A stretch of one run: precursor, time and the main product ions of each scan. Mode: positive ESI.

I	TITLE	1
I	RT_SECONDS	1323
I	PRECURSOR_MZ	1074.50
1067.648; 100
561.410; 91
577.390; 80
1068.637; 63
1062.635; 61
543.222; 59
615.341; 57
1065.715; 53
1057.633; 50
599.370; 44
1071.719; 43
1069.676; 43
521.425; 42
549.357; 39
533.370; 37
1064.666; 37
1061.641; 37
559.365; 36
1055.632; 35
611.304; 34
539.441; 33
557.369; 32
1063.625; 29
1055.758; 29
1059.684; 29
575.377; 27
529.324; 27
1063.694; 26
545.231; 26
1054.640; 26
636.284; 25
1066.683; 23
1070.624; 23
562.409; 23
1056.621; 23
1053.662; 23

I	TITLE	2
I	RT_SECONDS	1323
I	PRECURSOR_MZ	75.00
59.050; 100
60.045; 23
69.045; 15
53.002; 12
61.027; 7
73.065; 6
61.042; 6
53.039; 6
70.067; 5
55.055; 5
58.065; 5
65.040; 4
57.057; 4
56.049; 3
60.080; 3
72.042; 3
51.024; 3
58.865; 2
67.055; 2

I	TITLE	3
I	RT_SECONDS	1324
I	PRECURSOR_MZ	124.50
59.049; 100
118.086; 72
65.038; 71
73.065; 49
122.094; 44
58.065; 40
72.080; 36
77.037; 34
109.010; 30
91.053; 29
79.054; 28
93.056; 25
120.080; 24
108.081; 23
107.072; 22
121.029; 22
106.065; 18
103.055; 17
119.079; 16
67.054; 15
109.076; 15
114.093; 15
92.048; 14
60.045; 14
115.053; 14
93.033; 13
105.070; 13
80.049; 12
78.036; 12
81.069; 11
66.045; 11
121.083; 11
55.054; 11
59.072; 11
61.030; 11
122.064; 10

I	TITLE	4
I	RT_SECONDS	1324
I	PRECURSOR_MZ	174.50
158.152; 100
149.022; 23
158.096; 15
102.090; 11
135.107; 11
159.155; 10
170.095; 10
73.064; 9
107.082; 9
93.064; 9
57.069; 8
79.053; 8
117.061; 7
163.121; 7
157.086; 7
121.100; 7
163.040; 7
67.053; 6
156.081; 6
81.070; 6
115.052; 6
171.142; 6
91.052; 6
133.101; 6
143.075; 6
130.063; 6
159.094; 6
131.083; 6
152.108; 6
69.068; 5
106.067; 5
164.140; 5
151.114; 5
152.142; 5
135.044; 5
160.105; 5

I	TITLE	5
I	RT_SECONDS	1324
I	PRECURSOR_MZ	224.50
205.160; 100
149.023; 76
163.149; 55
93.071; 48
67.055; 41
121.102; 39
81.070; 35
107.086; 34
220.183; 32
135.118; 31
95.086; 30
91.055; 27
207.171; 26
79.054; 25
131.087; 25
149.097; 25
135.081; 25
145.102; 24
206.166; 23
177.128; 22
217.107; 22
109.100; 21
219.173; 20
133.103; 20
119.087; 19
69.069; 19
189.163; 17
117.069; 17
187.149; 17
147.115; 16
105.071; 16
121.064; 15
55.055; 14
159.065; 14
77.038; 14
181.126; 14

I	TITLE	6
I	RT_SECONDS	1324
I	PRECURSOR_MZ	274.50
149.024; 100
270.281; 87
271.284; 30
158.155; 19
81.070; 13
57.070; 12
95.086; 10
67.054; 10
150.028; 9
71.086; 7
251.202; 7
265.256; 6
205.087; 6
135.118; 6
263.240; 6
256.302; 6
121.102; 6
247.244; 5
123.117; 5
69.070; 4
83.086; 4
109.102; 4
121.029; 4
219.212; 4
55.054; 4
149.137; 3
133.100; 3
245.228; 3
137.134; 3
97.102; 3
119.086; 3
163.148; 3
107.085; 3
261.223; 3
93.070; 3
159.158; 3

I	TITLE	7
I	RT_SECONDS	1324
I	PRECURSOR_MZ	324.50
313.273; 100
312.363; 100
319.297; 86
297.280; 61
270.278; 47
308.295; 40
241.180; 38
185.119; 36
315.255; 29
304.299; 27
121.101; 27
314.278; 27
301.291; 26
123.116; 24
139.112; 23
239.234; 22
133.099; 22
320.302; 22
83.085; 21
265.256; 21
313.368; 21
291.269; 21
279.238; 21
109.100; 21
69.070; 21
95.085; 20
247.245; 20
81.070; 20
57.069; 19
298.286; 18
161.132; 17
135.116; 17
281.248; 15
107.086; 15
309.250; 15
310.250; 15

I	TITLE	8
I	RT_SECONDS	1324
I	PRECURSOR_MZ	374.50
354.339; 100
336.327; 75
319.300; 74
337.316; 65
355.337; 45
149.022; 36
301.291; 27
357.284; 25
320.303; 23
363.309; 21
97.100; 21
81.069; 20
95.084; 20
338.320; 19
83.084; 19
212.199; 19
228.198; 17
69.069; 16
135.116; 16
339.290; 15
175.148; 14
121.101; 14
109.100; 14
123.117; 13
133.100; 13
265.253; 13
161.131; 12
71.084; 10
355.066; 10
57.069; 10
147.116; 10
340.358; 10
149.132; 10
163.147; 10
55.053; 10
189.164; 9

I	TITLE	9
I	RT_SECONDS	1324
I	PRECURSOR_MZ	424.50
171.138; 100
403.333; 20
411.328; 16
405.343; 16
387.328; 15
172.141; 14
420.333; 12
417.336; 12
421.334; 11
413.340; 9
419.331; 8
401.343; 8
415.350; 7
389.340; 7
149.023; 7
385.309; 7
399.327; 6
407.328; 6
412.330; 6
406.347; 6
388.327; 6
375.328; 5
404.320; 5
393.318; 5
133.100; 4
409.320; 4
279.230; 4
319.267; 4
363.326; 4
377.340; 4
57.070; 3
175.147; 3
418.339; 3
414.352; 3
395.332; 3
95.086; 3

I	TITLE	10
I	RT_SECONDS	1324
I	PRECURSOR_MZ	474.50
223.170; 100
447.349; 73
469.331; 43
431.358; 43
429.345; 38
465.369; 38
457.365; 38
205.160; 36
433.369; 32
459.383; 32
449.363; 32
413.344; 28
163.148; 28
411.327; 28
415.358; 27
439.361; 27
279.232; 26
467.381; 26
224.172; 24
448.354; 24
464.374; 23
441.372; 23
463.356; 22
389.343; 21
451.375; 20
461.381; 20
187.149; 20
417.364; 19
458.371; 19
432.360; 18
403.358; 18
455.355; 18
395.351; 18
283.177; 18
405.372; 17
470.336; 17

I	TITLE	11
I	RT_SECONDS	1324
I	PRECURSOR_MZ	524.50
503.410; 100
521.420; 96
501.396; 74
522.425; 58
504.415; 48
519.405; 45
517.387; 42
485.402; 40
467.389; 31
502.400; 29
391.359; 29
515.375; 26
505.332; 26
520.410; 21
507.352; 19
483.387; 18
465.374; 18
518.391; 17
475.383; 16
505.420; 16
279.234; 15
513.358; 15
486.405; 15
223.170; 15
457.394; 14
493.393; 13
407.317; 13
491.377; 12
375.361; 11
516.379; 11
477.396; 11
371.296; 11
405.301; 11
389.338; 11
281.248; 11
369.283; 11

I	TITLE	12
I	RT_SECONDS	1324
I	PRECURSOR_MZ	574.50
561.411; 100
559.381; 55
557.364; 47
550.630; 43
562.418; 38
551.372; 32
553.388; 30
279.233; 26
521.425; 25
563.420; 24
558.367; 19
559.469; 19
560.386; 18
555.359; 15
551.632; 15
539.435; 14
560.473; 14
554.393; 13
552.381; 13
522.426; 11
565.448; 11
564.430; 10
519.405; 9
503.415; 9
545.439; 8
571.430; 8
557.455; 8
547.434; 8
555.435; 8
281.247; 8
562.490; 7
569.411; 7
391.357; 7
537.419; 7

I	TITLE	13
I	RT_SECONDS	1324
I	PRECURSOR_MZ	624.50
609.453; 100
617.457; 98
603.406; 91
605.417; 90
615.451; 90
619.476; 76
621.447; 61
607.450; 58
613.442; 52
601.393; 47
616.453; 44
618.465; 43
611.449; 43
604.413; 41
610.458; 41
608.442; 40
620.481; 38
591.459; 38
610.188; 38
601.490; 38
606.436; 37
575.465; 36
622.416; 32
603.522; 30
602.494; 29
279.233; 28
614.444; 27
355.069; 27
573.451; 26
611.188; 26
589.442; 23
612.182; 23
593.480; 23
604.522; 22
602.393; 19

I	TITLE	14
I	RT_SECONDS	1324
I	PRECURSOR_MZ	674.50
663.451; 100
651.464; 78
664.456; 53
661.412; 48
665.452; 41
672.528; 41
652.460; 39
657.433; 37
650.450; 36
653.434; 35
671.419; 31
659.409; 29
669.405; 27
607.392; 25
655.429; 24
551.333; 22
495.270; 20
654.461; 15
666.454; 15
658.478; 14
662.423; 13
668.438; 13
608.398; 13
667.394; 12
672.423; 11
459.281; 11
653.311; 10
184.076; 9
667.458; 9
656.415; 9
670.533; 8
660.492; 8

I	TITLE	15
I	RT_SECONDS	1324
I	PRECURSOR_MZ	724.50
184.073; 100
703.569; 47
716.550; 38
701.408; 36
705.484; 29
717.554; 27
704.577; 26
707.488; 21
709.481; 19
716.456; 19
718.546; 18
702.423; 18
715.457; 15
721.506; 15
719.470; 15
717.470; 14
720.502; 13
706.511; 12
713.494; 12
702.546; 12
715.568; 11
711.487; 11
719.536; 11
710.486; 10
700.509; 10
711.422; 10
701.549; 10
714.489; 9
703.468; 9
703.395; 9
722.451; 9
704.444; 9

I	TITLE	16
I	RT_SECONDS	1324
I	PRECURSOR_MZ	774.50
756.553; 100
184.073; 96
767.548; 85
757.559; 66
768.550; 63
769.544; 49
758.554; 44
761.579; 41
760.576; 39
765.536; 33
771.535; 32
751.565; 30
759.568; 28
766.531; 27
759.472; 26
764.535; 26
753.497; 26
754.539; 26
770.539; 24
772.572; 22
763.535; 21
307.264; 19
755.558; 18
752.569; 17
708.472; 17
762.529; 16
623.502; 15
755.494; 14
758.222; 14
521.457; 13
766.679; 12

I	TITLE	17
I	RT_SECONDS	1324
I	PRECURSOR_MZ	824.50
806.572; 100
807.575; 63
804.543; 63
805.548; 42
803.495; 42
184.074; 40
818.511; 36
809.560; 35
820.514; 31
822.545; 31
815.544; 31
808.572; 27
819.524; 26
814.590; 26
813.573; 25
307.265; 22
816.565; 20
801.571; 19
812.526; 17
157.122; 17
810.566; 16
817.558; 15
821.526; 14
802.575; 13
811.511; 13
802.503; 11
811.568; 11
575.508; 10
803.555; 10
577.515; 10
215.166; 9

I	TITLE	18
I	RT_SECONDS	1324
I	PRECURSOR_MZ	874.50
870.615; 100
851.552; 57
871.616; 55
852.551; 33
853.557; 30
872.623; 26
575.502; 18
874.489; 17
854.569; 16
603.531; 14
601.516; 14
855.568; 12
869.555; 11
307.260; 10
863.559; 10
857.516; 10
866.581; 9
576.507; 8
604.535; 8
602.514; 8
856.554; 7
627.533; 7
859.544; 6
599.504; 6
605.541; 6
864.550; 5
861.527; 5
858.519; 5
577.513; 5
865.595; 5
850.538; 5
851.254; 4
628.545; 4
868.511; 4

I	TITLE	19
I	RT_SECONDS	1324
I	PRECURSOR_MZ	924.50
901.897; 100
902.901; 94
914.642; 69
903.906; 58
449.436; 54
918.920; 36
915.653; 36
450.441; 26
901.517; 25
919.932; 24
435.457; 20
904.908; 18
467.450; 17
627.537; 16
431.428; 14
920.929; 13
916.649; 13
910.602; 13
911.579; 12
902.530; 12
917.625; 10
915.872; 9
913.512; 9
911.465; 9
307.266; 9
912.568; 8
628.540; 8
436.459; 8
909.557; 8
468.450; 8
903.538; 7
451.440; 7
421.441; 6
432.433; 6
915.482; 6
453.469; 6

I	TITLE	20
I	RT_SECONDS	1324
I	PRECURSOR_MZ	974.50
958.672; 100
959.658; 65
955.602; 46
963.508; 43
523.256; 40
954.635; 39
965.617; 36
960.662; 34
970.629; 33
969.607; 31
507.286; 30
952.562; 29
524.262; 28
964.507; 28
961.645; 26
972.593; 25
950.620; 25
963.591; 24
956.642; 20
969.721; 19
959.063; 19
967.549; 19
545.237; 18
951.569; 17
965.509; 16
971.614; 16
307.262; 15
972.503; 15
953.611; 15
544.230; 14
951.639; 14
508.298; 14
972.725; 14
962.658; 13
957.577; 13
955.781; 13

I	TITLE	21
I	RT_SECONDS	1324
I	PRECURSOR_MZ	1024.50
1007.568; 100
1002.691; 88
599.364; 83
1019.662; 78
569.301; 66
575.370; 62
587.309; 60
1018.624; 56
1013.658; 55
1011.710; 55
1002.598; 55
1008.596; 52
1003.723; 52
561.406; 49
1020.719; 49
1017.654; 49
1015.573; 47
1001.614; 47
1022.724; 43
507.346; 42
1000.664; 41
521.425; 41
557.366; 40
597.343; 40
1009.660; 40
1005.697; 38
539.426; 38
571.325; 38
531.350; 38
561.218; 37
581.357; 37
1015.666; 37
1013.566; 36
543.228; 36
543.403; 36
559.385; 35

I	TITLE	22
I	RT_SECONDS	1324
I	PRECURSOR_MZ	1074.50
1067.656; 100
1062.663; 69
1069.661; 69
1065.672; 60
543.223; 48
1068.669; 46
561.413; 45
577.383; 40
1053.652; 35
1059.763; 33
1063.621; 30
1051.632; 29
1058.660; 28
1066.518; 27
1057.651; 27
1066.697; 26
615.341; 26
1065.577; 25
1054.686; 25
557.376; 25
631.329; 24
1063.688; 23
1058.845; 23
1054.566; 22
559.379; 22
1071.578; 22
1053.526; 20
1058.119; 20
587.313; 20
637.328; 19
1056.663; 19
539.429; 19
1066.640; 18
1061.641; 18
1055.751; 18
625.350; 17

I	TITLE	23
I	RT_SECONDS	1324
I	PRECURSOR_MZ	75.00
59.050; 100
60.045; 27
61.030; 22
69.044; 22
53.038; 16
53.002; 11
70.065; 7
51.023; 6
65.036; 5
50.016; 5
52.023; 5
58.027; 4
67.053; 4
73.065; 4
70.045; 4
55.055; 4
53.995; 3
60.080; 2
72.082; 2
58.065; 2
58.872; 2

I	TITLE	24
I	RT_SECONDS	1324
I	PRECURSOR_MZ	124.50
59.048; 100
118.083; 73
122.094; 54
73.064; 48
65.037; 44
108.078; 34
72.080; 31
107.065; 30
91.054; 30
77.040; 29
109.011; 26
121.028; 25
93.057; 23
58.064; 21
79.054; 20
55.053; 20
106.063; 18
58.030; 18
109.079; 16
120.079; 16
60.043; 16
57.061; 15
119.081; 15
103.051; 14
67.053; 12
70.065; 11
81.067; 11
92.048; 11
122.058; 10
121.088; 10
56.049; 10
80.050; 10
66.042; 9
121.063; 9
117.073; 9
120.043; 8

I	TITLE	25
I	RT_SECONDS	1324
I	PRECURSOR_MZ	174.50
158.152; 100
149.021; 26
102.089; 18
159.156; 13
57.068; 12
170.096; 12
73.064; 11
132.078; 10
81.070; 9
55.053; 8
95.084; 8
158.094; 8
79.052; 8
93.064; 7
107.085; 7
91.053; 7
69.069; 7
133.101; 7
143.074; 6
172.106; 6
115.053; 6
171.149; 5
165.087; 5
163.039; 5
121.028; 5
117.066; 5
67.052; 5
161.125; 5
163.120; 5
159.060; 5
131.083; 5
156.082; 5
59.048; 5
105.069; 5
167.108; 4
77.038; 4

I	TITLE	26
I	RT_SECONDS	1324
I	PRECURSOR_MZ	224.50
205.161; 100
149.024; 57
163.148; 54
93.070; 51
81.070; 41
135.081; 34
149.096; 32
207.174; 32
135.118; 30
95.086; 30
121.101; 30
79.054; 28
145.102; 28
67.054; 27
107.086; 26
187.150; 24
220.183; 23
91.055; 22
189.166; 21
109.101; 20
131.088; 19
133.101; 18
119.086; 18
123.117; 18
69.069; 18
219.176; 16
117.071; 16
55.054; 16
167.108; 14
159.067; 14
153.091; 14
163.116; 13
147.119; 13
177.129; 13
105.072; 13
129.069; 13

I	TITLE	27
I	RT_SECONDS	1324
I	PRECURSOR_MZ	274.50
149.024; 100
270.280; 80
271.284; 22
158.154; 19
81.070; 17
95.086; 15
67.054; 14
150.028; 12
57.070; 11
265.255; 10
71.085; 10
263.238; 9
135.117; 9
251.201; 8
121.101; 8
69.070; 7
247.244; 7
133.102; 6
109.101; 6
256.300; 6
205.087; 6
93.070; 6
123.117; 5
55.054; 5
83.086; 5
245.229; 5
137.134; 5
97.101; 5
147.116; 5
79.055; 5
107.085; 4
163.149; 4
119.085; 4
261.222; 4
161.132; 4
149.133; 4

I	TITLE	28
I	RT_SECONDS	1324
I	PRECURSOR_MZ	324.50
312.364; 100
319.300; 92
313.275; 77
297.278; 43
185.117; 36
315.256; 30
301.289; 27
81.070; 26
95.086; 25
270.279; 25
241.182; 23
121.103; 23
265.254; 23
247.245; 21
309.245; 21
314.280; 21
69.070; 21
320.304; 19
57.070; 19
308.299; 19
239.237; 19
123.117; 18
313.369; 18
97.102; 17
83.086; 17
109.102; 17
55.054; 17
279.234; 16
139.112; 15
283.237; 15
133.099; 15
147.116; 15
135.119; 15
71.086; 15
291.269; 15
307.246; 14

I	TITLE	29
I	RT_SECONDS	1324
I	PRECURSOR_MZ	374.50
354.336; 100
336.325; 74
319.299; 73
337.316; 58
355.337; 43
301.285; 30
363.311; 27
149.022; 27
338.315; 24
320.301; 23
357.287; 23
339.287; 20
265.253; 19
97.100; 18
212.202; 17
228.195; 17
135.116; 17
369.320; 16
95.084; 16
83.084; 16
69.068; 16
109.100; 15
81.069; 15
121.100; 14
123.117; 14
133.100; 14
161.132; 13
149.131; 12
147.116; 11
343.262; 11
137.132; 11
347.293; 10
340.356; 10
247.241; 10
57.069; 9
175.147; 9

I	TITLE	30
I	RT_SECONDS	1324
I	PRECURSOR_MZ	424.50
171.138; 100
411.328; 16
405.348; 15
403.352; 15
172.142; 13
387.327; 13
417.339; 11
413.343; 11
420.334; 11
421.338; 10
419.327; 9
389.341; 9
401.342; 9
412.325; 7
385.312; 7
149.024; 7
415.341; 6
399.326; 6
393.322; 6
406.347; 6
407.328; 5
133.100; 5
388.332; 5
404.317; 4
279.232; 4
369.308; 4
319.263; 4
418.344; 4
57.070; 4
377.338; 4
375.319; 4
414.344; 3
390.347; 3
121.100; 3
422.337; 3
175.146; 3

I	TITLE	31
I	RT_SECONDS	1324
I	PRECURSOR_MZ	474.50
223.170; 100
447.349; 79
469.332; 60
465.370; 52
431.359; 48
429.345; 44
457.368; 43
459.383; 40
449.364; 37
448.354; 36
433.370; 34
205.160; 31
413.343; 30
163.149; 30
467.377; 29
411.328; 29
279.234; 28
439.360; 27
441.373; 27
415.358; 27
417.356; 26
461.386; 26
463.357; 26
464.373; 23
455.357; 23
470.338; 23
187.149; 22
389.343; 22
283.178; 20
395.352; 20
224.173; 20
403.358; 20
443.385; 18
451.373; 18
458.368; 18
133.097; 18

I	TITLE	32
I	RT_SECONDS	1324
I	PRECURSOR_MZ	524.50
503.411; 100
521.422; 95
501.396; 82
522.426; 52
519.405; 48
504.415; 47
517.391; 42
485.401; 40
502.399; 35
467.392; 32
391.358; 30
515.375; 28
505.331; 27
475.383; 26
465.376; 24
483.386; 23
493.394; 21
477.398; 20
279.234; 20
520.411; 18
486.402; 18
457.388; 18
491.378; 17
518.393; 16
507.347; 16
405.303; 16
505.426; 15
459.388; 15
281.250; 14
495.408; 14
223.172; 14
513.358; 13
281.054; 12
407.320; 12
468.395; 12
511.403; 11

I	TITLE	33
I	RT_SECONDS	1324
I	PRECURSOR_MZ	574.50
561.411; 100
559.380; 54
521.421; 53
557.362; 49
562.415; 44
550.628; 42
553.389; 30
279.231; 29
551.372; 27
522.425; 24
551.633; 22
539.433; 22
563.425; 22
560.387; 22
503.410; 19
558.367; 19
559.469; 18
555.352; 14
554.394; 14
552.376; 12
519.406; 12
281.248; 11
560.472; 11
555.425; 10
540.436; 10
565.444; 9
523.429; 9
564.430; 9
537.419; 9
535.403; 9
391.353; 9
569.429; 8
533.440; 8
529.423; 8
557.447; 8
556.349; 8

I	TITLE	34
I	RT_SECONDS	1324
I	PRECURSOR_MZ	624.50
615.448; 100
609.457; 94
617.458; 88
605.419; 87
603.404; 77
619.476; 75
607.445; 60
613.437; 56
611.442; 47
616.450; 47
575.466; 45
603.527; 44
601.386; 44
610.185; 42
618.463; 42
606.427; 42
620.481; 41
604.411; 40
591.462; 38
601.492; 38
621.412; 37
608.454; 36
610.456; 35
589.444; 32
279.231; 30
614.440; 28
573.452; 28
602.496; 27
621.482; 26
355.072; 26
593.477; 24
622.436; 24
612.453; 24
557.455; 22
611.187; 22
604.529; 20

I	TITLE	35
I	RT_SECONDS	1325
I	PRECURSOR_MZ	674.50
663.456; 100
651.456; 73
664.454; 60
652.460; 46
672.529; 41
650.450; 40
665.443; 38
661.414; 33
659.412; 31
655.428; 24
657.444; 21
669.394; 21
551.326; 21
607.388; 21
671.435; 21
653.461; 18
666.441; 17
662.431; 15
495.265; 13
667.444; 13
660.439; 12
608.396; 12
654.400; 11
653.397; 11
661.503; 10
184.075; 10
459.287; 10
672.427; 9
307.261; 9
658.499; 9
429.086; 8
656.457; 8
670.407; 8

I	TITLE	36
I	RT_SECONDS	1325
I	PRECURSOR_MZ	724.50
184.072; 100
703.570; 43
716.547; 29
701.417; 29
717.554; 25
707.497; 19
708.508; 18
722.478; 18
704.573; 17
715.446; 17
719.497; 17
703.437; 16
705.474; 15
711.520; 14
721.506; 13
718.482; 13
711.420; 11
702.522; 10
720.526; 10
712.530; 10
718.560; 10
663.455; 9
669.498; 8
553.293; 8
669.396; 8
706.476; 8
307.262; 8
185.073; 8
702.444; 8
627.383; 8

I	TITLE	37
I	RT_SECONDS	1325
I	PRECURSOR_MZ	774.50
756.557; 100
767.548; 86
184.074; 82
768.539; 59
757.558; 52
761.561; 48
751.562; 47
769.539; 45
765.531; 41
758.544; 41
760.566; 39
772.557; 34
771.524; 32
754.526; 32
753.532; 30
764.523; 29
307.263; 27
770.530; 26
766.530; 26
759.490; 22
752.553; 22
759.573; 21
755.494; 19
708.476; 15
760.474; 15
762.508; 14
623.507; 14
758.231; 13
761.455; 12
766.696; 11

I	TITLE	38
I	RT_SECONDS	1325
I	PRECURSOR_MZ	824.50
806.572; 100
804.553; 68
807.579; 67
803.500; 65
813.577; 47
805.569; 46
818.529; 43
184.075; 39
819.516; 33
820.522; 28
815.566; 27
307.265; 26
809.568; 26
822.567; 24
817.573; 23
808.581; 23
810.557; 22
814.579; 21
157.123; 21
801.589; 19
802.519; 18
816.560; 17
821.547; 15
575.500; 14
812.541; 13
800.607; 12
811.538; 12
785.464; 9
215.166; 9
802.592; 8

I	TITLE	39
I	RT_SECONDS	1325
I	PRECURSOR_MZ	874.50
870.618; 100
851.552; 80
871.611; 65
852.559; 46
853.558; 32
872.610; 24
854.553; 20
857.518; 20
603.533; 19
869.552; 17
874.497; 17
855.567; 16
867.559; 15
575.503; 13
601.519; 13
307.262; 13
866.588; 12
868.545; 10
859.536; 10
856.587; 9
604.545; 9
860.557; 7
602.531; 7
298.995; 6
627.533; 6
858.584; 6
599.513; 6
576.511; 6
850.515; 6
858.516; 5
863.594; 5
577.521; 5
862.558; 5

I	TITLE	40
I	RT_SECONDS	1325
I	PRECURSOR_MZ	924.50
914.643; 100
901.521; 58
915.644; 56
902.535; 38
910.594; 32
916.650; 24
909.543; 23
911.446; 22
911.595; 21
903.529; 18
627.539; 18
904.555; 17
912.573; 15
307.263; 15
907.530; 15
919.594; 12
913.548; 12
913.458; 9
906.613; 8
298.996; 8
921.492; 8
905.538; 8
629.547; 7
905.599; 7
625.520; 7
887.561; 7
916.097; 7
915.465; 7
888.580; 6
912.490; 6
917.516; 6

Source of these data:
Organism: Homo sapiens
MS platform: TripleTOF 5600+
This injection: method: SWATH positive mode; material: serum; clinical group: NASH with hepatocellular carcinoma
Title: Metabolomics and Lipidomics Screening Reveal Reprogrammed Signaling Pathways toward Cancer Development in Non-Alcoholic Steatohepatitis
